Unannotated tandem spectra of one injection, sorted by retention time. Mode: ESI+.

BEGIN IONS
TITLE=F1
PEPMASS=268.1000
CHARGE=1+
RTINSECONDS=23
84.0809 32
86.0965 21
110.0713 50
136.0618 999
137.0458 651
137.0666 42
152.0568 32
268.1030 97
END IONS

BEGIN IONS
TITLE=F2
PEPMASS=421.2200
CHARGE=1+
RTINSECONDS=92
66.9376 52
70.0654 75
86.0965 124
92.9046 53
104.9498 58
127.0871 67
255.2480 64
421.2199 999
END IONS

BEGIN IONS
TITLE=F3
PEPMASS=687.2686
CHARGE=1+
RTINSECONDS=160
86.0966 30
164.0707 33
180.1017 33
299.1384 32
301.1533 33
343.1654 999
344.1688 215
438.2016 90
439.2073 30
464.2190 98
465.2248 65
466.2329 173
467.2402 63
563.2856 49
589.3026 154
590.3068 67
687.2692 32
END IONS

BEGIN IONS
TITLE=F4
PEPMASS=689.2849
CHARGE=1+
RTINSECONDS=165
83.0855 24
86.0965 25
164.0707 24
180.1018 31
273.1240 21
285.1599 32
299.1392 22
343.1654 511
344.1727 999
345.1763 163
440.2181 31
466.2329 58
469.2564 43
565.3027 55
566.3040 24
591.3171 72
592.3212 43
689.2849 83
END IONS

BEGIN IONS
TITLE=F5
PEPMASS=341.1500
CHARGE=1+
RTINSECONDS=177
55.0547 20
81.0701 18
83.0856 59
91.9257 19
99.0436 15
114.0912 23
119.0853 18
126.0914 119
147.0653 18
161.0959 45
179.1066 41
189.0904 22
207.1020 43
217.0711 486
218.0733 36
313.1511 47
323.1442 18
341.1473 999
END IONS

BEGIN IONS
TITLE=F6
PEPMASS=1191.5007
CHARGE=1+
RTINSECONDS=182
126.0219 375
159.1170 60
199.1480 61
208.0638 143
209.1324 160
213.1639 69
227.1433 169
227.1782 60
241.1950 43
319.2417 233
320.2448 47
337.2522 478
338.2556 93
462.2671 999
463.2704 222
480.2775 300
481.2803 64
498.2880 156
END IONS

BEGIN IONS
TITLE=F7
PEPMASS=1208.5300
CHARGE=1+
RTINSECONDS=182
126.0219 260
159.1166 45
199.1478 50
208.0638 109
209.1323 110
213.1636 55
227.1433 118
227.1789 51
319.2416 203
337.2521 470
338.2554 95
462.2670 999
463.2702 223
480.2775 292
481.2802 67
498.2882 186
499.2919 48
516.2996 56
END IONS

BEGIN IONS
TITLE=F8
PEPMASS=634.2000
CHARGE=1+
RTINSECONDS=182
86.0965 31
126.0220 47
148.0039 349
319.2420 31
337.2518 67
359.2373 37
395.2558 162
462.2677 113
463.2706 38
484.2480 103
498.2885 30
500.2134 60
502.2600 111
518.2255 82
520.2698 265
536.2353 999
537.2386 313
538.2812 58
END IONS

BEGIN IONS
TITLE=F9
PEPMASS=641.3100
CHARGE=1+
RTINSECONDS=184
126.0219 305
150.0914 106
168.1022 150
209.1329 129
227.1434 107
303.1708 134
319.2418 201
321.1807 287
337.2520 484
338.2544 114
462.2670 999
463.2700 338
480.2776 242
481.2818 103
498.2883 127
542.2516 249
543.2576 133
561.3588 158
END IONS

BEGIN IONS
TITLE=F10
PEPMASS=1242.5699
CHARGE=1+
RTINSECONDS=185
54.8998 25
126.0221 223
208.0639 103
209.1322 46
227.1433 69
319.2412 157
337.2531 393
338.2572 47
376.1979 30
462.2665 999
463.2683 203
480.2788 271
481.2786 52
498.2876 229
516.2956 60
533.3243 44
742.6687 38
894.7451 35
END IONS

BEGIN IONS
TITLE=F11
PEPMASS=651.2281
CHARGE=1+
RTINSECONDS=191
72.0811 24
86.0965 45
180.1021 68
500.2163 24
518.2249 88
536.2354 999
537.2383 356
554.2483 101
END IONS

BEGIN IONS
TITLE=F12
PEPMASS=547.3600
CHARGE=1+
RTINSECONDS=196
70.0654 18
71.9522 18
95.0860 20
109.1016 19
120.0809 25
127.0589 21
140.0685 42
144.0425 19
149.1322 21
156.0771 21
159.1152 22
172.9281 18
210.1492 32
361.2330 35
371.1791 21
547.3607 999
END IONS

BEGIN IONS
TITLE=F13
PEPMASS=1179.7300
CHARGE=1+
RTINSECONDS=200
70.0660 62
91.9274 115
440.4702 75
552.0694 92
601.3689 999
602.3763 157
714.4879 77
END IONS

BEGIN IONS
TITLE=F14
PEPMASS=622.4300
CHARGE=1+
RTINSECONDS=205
72.0811 48
86.0965 43
98.0602 45
115.0866 96
126.0914 44
137.0597 709
140.0679 46
145.0288 95
148.0756 48
164.0701 64
166.0867 74
171.9277 42
177.0547 999
178.0873 45
182.0813 88
210.1486 61
293.1495 158
602.8635 44
END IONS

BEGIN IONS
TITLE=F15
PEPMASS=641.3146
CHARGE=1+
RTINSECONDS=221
124.0757 144
162.0913 137
180.1018 999
181.1055 62
206.0808 292
208.0969 171
274.1268 35
280.1165 180
290.1018 47
293.1497 59
303.1705 323
304.1736 43
308.1125 241
309.1160 36
338.4113 32
393.1661 55
398.2082 227
542.2482 34
END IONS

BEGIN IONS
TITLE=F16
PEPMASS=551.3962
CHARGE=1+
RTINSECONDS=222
61.9008 23
81.0695 26
95.0854 45
107.0856 40
109.1011 63
112.0494 26
115.9218 28
121.0639 30
133.1012 32
135.1167 38
147.1162 31
332.2990 26
355.2624 28
397.3085 33
453.2957 43
511.2010 42
551.3964 999
END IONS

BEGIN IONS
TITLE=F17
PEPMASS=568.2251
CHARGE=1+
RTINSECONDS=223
393.2116 328
394.2132 95
411.2208 693
412.2254 196
429.2315 538
430.2334 144
447.2424 468
448.2456 107
469.2906 172
487.3025 301
488.3058 86
491.1771 64
509.1869 191
510.1902 87
527.1983 999
528.2021 330
545.2098 253
546.2123 57
END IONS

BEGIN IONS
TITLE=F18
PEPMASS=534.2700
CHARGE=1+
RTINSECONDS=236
81.0702 27
86.0966 24
93.0699 26
109.1008 23
126.0222 28
145.1017 24
173.1324 24
411.2206 40
412.2239 24
429.2296 163
430.2377 32
447.2421 719
448.2467 239
465.2519 999
466.2557 284
488.2749 28
493.2471 43
511.2561 107
END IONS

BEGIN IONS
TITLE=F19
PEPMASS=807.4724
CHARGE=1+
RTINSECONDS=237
72.9983 38
195.0995 481
196.1447 31
231.9100 34
235.1301 134
269.2042 37
299.0904 74
299.1960 51
301.2134 764
302.2178 135
317.2075 270
319.2243 873
320.2279 147
335.2201 192
399.1815 999
400.1843 184
624.8587 37
756.8582 38
END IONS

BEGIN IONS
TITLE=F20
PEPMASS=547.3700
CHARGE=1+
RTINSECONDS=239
81.0698 44
95.0857 65
107.0854 44
119.0857 41
135.1168 40
145.1014 47
147.1168 62
159.1169 36
187.1475 43
189.1634 43
203.1433 57
213.1642 40
215.1796 43
395.8324 37
397.3086 47
434.5257 35
447.2946 40
547.3631 999
END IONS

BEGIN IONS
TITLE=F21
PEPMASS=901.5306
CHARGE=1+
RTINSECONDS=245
50.9413 47
74.0155 54
86.0966 275
90.9442 56
201.1239 143
203.0909 62
349.1373 73
350.3479 67
429.2323 77
447.2411 513
465.2527 999
466.2551 299
484.9735 82
493.2444 85
523.8726 77
END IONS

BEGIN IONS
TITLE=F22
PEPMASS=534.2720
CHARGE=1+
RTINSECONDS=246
107.0858 22
119.0853 25
133.1011 21
173.1339 28
229.2168 28
411.2223 50
429.2306 88
445.0905 24
447.2434 338
448.2429 52
462.2691 33
465.2525 999
466.2551 270
483.2620 148
484.2598 35
493.2475 95
494.2472 52
511.2546 116
END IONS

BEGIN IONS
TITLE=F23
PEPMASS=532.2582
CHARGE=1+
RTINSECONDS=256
381.3159 107
382.3185 41
399.3256 49
427.2187 25
445.2258 271
446.2288 66
463.2366 999
464.2398 296
481.2472 364
482.2504 93
509.2391 37
END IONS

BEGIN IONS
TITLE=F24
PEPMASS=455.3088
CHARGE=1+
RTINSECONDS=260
62.9443 39
81.0703 61
90.9766 55
95.0856 53
107.0857 106
107.1040 47
109.1010 88
121.1013 79
147.1164 86
159.1172 72
162.9107 44
173.1332 59
187.1482 50
365.3231 50
455.3141 999
END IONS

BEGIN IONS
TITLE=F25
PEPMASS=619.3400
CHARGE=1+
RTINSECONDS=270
91.9260 35
140.0683 45
148.0040 184
148.0736 253
202.0839 869
203.0877 171
313.1520 147
314.1541 180
315.1676 999
316.1710 252
325.1531 39
326.1564 53
327.1690 197
328.1714 39
395.2621 31
472.0104 29
502.2497 34
619.3478 95
END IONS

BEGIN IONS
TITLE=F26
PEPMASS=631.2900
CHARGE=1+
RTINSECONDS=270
86.0964 69
110.1157 64
140.0683 354
314.2696 68
329.1172 289
347.1280 999
348.1319 140
365.1397 91
502.4341 65
513.8209 63
END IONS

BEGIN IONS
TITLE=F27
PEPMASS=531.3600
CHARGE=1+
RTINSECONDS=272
52.9370 58
62.9891 53
103.0389 70
140.0683 991
148.1253 77
239.2942 71
531.3638 999
END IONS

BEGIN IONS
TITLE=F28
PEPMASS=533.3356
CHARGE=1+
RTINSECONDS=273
74.0435 504
81.0695 554
96.9693 492
107.0851 729
126.0221 618
139.1642 582
142.9482 659
159.1165 603
181.9902 557
225.0182 591
332.3683 618
337.2534 605
401.3395 999
462.2629 569
END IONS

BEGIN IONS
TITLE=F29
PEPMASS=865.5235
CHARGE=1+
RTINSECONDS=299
56.0833 30
63.0916 25
72.0759 28
73.0958 29
76.0232 25
80.9480 999
82.9452 178
334.3412 31
376.1750 34
437.2623 174
438.2718 40
473.2380 401
473.3236 171
474.2415 133
474.3260 38
475.2393 59
525.8452 34
617.8564 35
END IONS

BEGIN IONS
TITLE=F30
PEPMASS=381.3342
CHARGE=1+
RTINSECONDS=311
59.0501 12
90.9768 20
95.0857 22
129.0477 169
145.0428 261
245.0077 15
347.2894 17
363.3206 33
365.3035 25
381.3323 999
END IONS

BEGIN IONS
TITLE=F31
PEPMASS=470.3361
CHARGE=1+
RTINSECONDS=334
172.0495 12
197.0812 11
213.0884 35
321.2761 504
322.2794 106
470.3367 999
END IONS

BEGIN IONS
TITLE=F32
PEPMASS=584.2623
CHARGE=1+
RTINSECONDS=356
227.1178 58
269.1045 24
271.1079 31
271.1438 27
281.2944 91
282.2762 233
283.2815 212
284.2861 26
286.1307 254
287.1328 40
297.1224 26
299.1383 999
299.3054 59
300.1420 104
300.3090 53
537.5350 26
538.5388 69
584.2651 39
END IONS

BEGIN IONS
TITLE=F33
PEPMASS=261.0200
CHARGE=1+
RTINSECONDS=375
62.0668 23
84.0449 26
100.1061 23
107.0603 37
128.1320 21
128.9844 23
150.0659 28
152.0004 24
152.9846 124
170.9951 240
176.0005 325
194.0111 999
195.0146 107
201.0765 47
219.1241 25
219.9908 34
236.9474 23
238.0012 312
END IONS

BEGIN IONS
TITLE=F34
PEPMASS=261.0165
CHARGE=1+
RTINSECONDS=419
91.9283 21
107.0603 33
136.0873 45
152.9845 194
170.9952 234
176.0005 373
178.0974 25
178.9878 46
184.9745 22
194.0110 999
195.0143 82
201.0772 35
202.0961 28
214.9840 24
217.0265 22
219.9907 27
238.0004 314
244.1184 42
END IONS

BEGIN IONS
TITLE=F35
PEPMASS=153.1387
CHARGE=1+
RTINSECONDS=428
78.9990 59
88.0044 999
89.0021 554
90.0007 86
97.0096 389
98.0073 243
100.0143 194
101.0111 182
110.0714 141
111.0203 139
112.0180 106
115.9641 169
117.9595 84
126.0661 82
133.9747 97
135.9701 59
138.9801 77
153.1387 555
END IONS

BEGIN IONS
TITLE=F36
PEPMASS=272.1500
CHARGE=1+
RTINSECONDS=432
64.9780 29
65.0717 20
110.9992 23
148.0872 46
149.0706 44
190.0973 29
214.0968 43
230.1403 515
231.1239 341
232.0696 417
267.8825 27
272.1504 999
END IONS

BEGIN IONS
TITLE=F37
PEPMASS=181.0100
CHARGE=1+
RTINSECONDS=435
57.9353 41
98.9613 92
114.9564 34
116.9720 999
117.9795 38
125.9723 60
138.1025 42
139.0978 34
139.9879 825
140.0820 67
140.9959 169
141.0658 46
148.9620 43
164.0819 72
171.9779 21
END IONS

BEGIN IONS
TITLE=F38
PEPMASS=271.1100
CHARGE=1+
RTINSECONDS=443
64.9776 32
69.0678 28
124.0870 52
135.0026 46
148.0868 60
149.0711 51
162.9980 65
180.9498 35
184.8877 40
213.1146 35
230.1400 999
231.1235 494
247.8104 33
END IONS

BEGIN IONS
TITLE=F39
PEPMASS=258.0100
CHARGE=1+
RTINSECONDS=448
87.9771 999
90.9767 58
104.0083 920
105.0035 99
124.0872 26
147.0140 197
148.0090 23
155.9650 57
190.0197 252
END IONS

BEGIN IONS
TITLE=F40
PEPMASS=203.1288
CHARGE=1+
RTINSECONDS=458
59.0608 48
83.0608 47
90.9767 239
121.0761 173
122.0714 129
132.9670 61
160.0864 57
161.0821 95
161.1078 123
162.0431 51
162.1025 319
162.9973 129
163.0864 89
163.0983 163
176.1182 64
186.1029 248
187.0983 318
203.1308 999
END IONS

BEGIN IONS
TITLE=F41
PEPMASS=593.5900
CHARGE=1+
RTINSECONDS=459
54.0315 34
64.9779 84
90.9767 95
182.7800 48
189.1082 46
309.3254 354
310.3098 999
311.3138 245
326.7645 56
327.3381 215
357.1441 46
394.8460 48
END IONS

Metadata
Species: Mus musculus
Acquired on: Q Exactive
Preparation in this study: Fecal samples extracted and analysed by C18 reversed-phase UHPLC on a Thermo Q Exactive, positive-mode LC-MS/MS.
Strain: C57BL/6N
Material: feces
Latitude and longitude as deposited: 42.06 N, 87.67 W
Treatment: sleep disruption
Method: C18 RP UHPLC, Q Exactive, positive mode
Medium: high-fat diet
Time: before sleep disruption
Study: ONR MouseStudy
Keywords: Sleep Disruption
Accession: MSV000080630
